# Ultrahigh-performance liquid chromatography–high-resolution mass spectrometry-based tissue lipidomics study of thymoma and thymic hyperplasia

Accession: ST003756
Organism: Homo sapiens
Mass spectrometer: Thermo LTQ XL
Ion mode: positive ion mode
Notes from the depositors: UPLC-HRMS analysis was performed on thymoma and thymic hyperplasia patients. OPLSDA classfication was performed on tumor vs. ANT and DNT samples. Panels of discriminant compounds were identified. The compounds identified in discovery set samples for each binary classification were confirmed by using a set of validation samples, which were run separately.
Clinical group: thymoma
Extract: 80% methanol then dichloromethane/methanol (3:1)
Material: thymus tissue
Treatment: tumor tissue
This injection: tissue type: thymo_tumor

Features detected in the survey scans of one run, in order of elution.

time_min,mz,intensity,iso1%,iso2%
1.18,283.274,1.1e5,-,-
1.18,376.292,6.3e4,13,-
1.18,146.026,3.2e4,-,-
1.18,408.366,2.3e4,-,-
1.18,810.544,1.6e4,120,-
1.20,383.326,5.8e4,-,-
1.20,230.248,4.4e4,-,-
1.20,473.322,1.9e4,-,-
1.20,517.347,1.5e4,-,-
1.22,144.101,1.4e5,-,-
1.22,561.534,1.0e5,31,-
1.22,318.299,5.7e4,19,-
1.22,524.357,5.0e4,-,-
1.22,562.326,4.7e4,24,-
1.22,300.289,3.9e4,-,-
1.22,330.245,3.5e4,-,-
1.22,274.267,2.2e4,-,-
1.22,274.280,2.0e4,-,-
1.22,525.388,1.9e4,-,-
1.22,339.336,1.7e4,-,-
1.22,472.397,1.5e4,-,-
1.23,128.070,1.0e5,-,-
1.23,273.290,5.5e4,-,-
1.23,178.086,4.4e4,-,-
1.23,938.572,3.3e4,61,-
1.25,1047.731,1.5e5,57,15
1.25,282.290,5.8e4,-,-
1.25,282.266,4.6e4,-,-
1.25,282.268,4.5e4,-,-
1.25,106.049,3.5e4,-,-
1.25,309.289,3.0e4,-,-
1.25,358.276,2.5e4,-,-
1.25,564.520,2.4e4,-,-
1.25,1031.697,2.1e4,-,-
1.25,546.357,1.7e4,-,-
1.25,1031.716,1.5e4,-,-
1.25,1073.745,1.5e4,-,-
1.26,156.076,7.2e4,-,-
1.26,564.569,6.5e4,-,-
1.26,1025.651,3.9e4,58,-
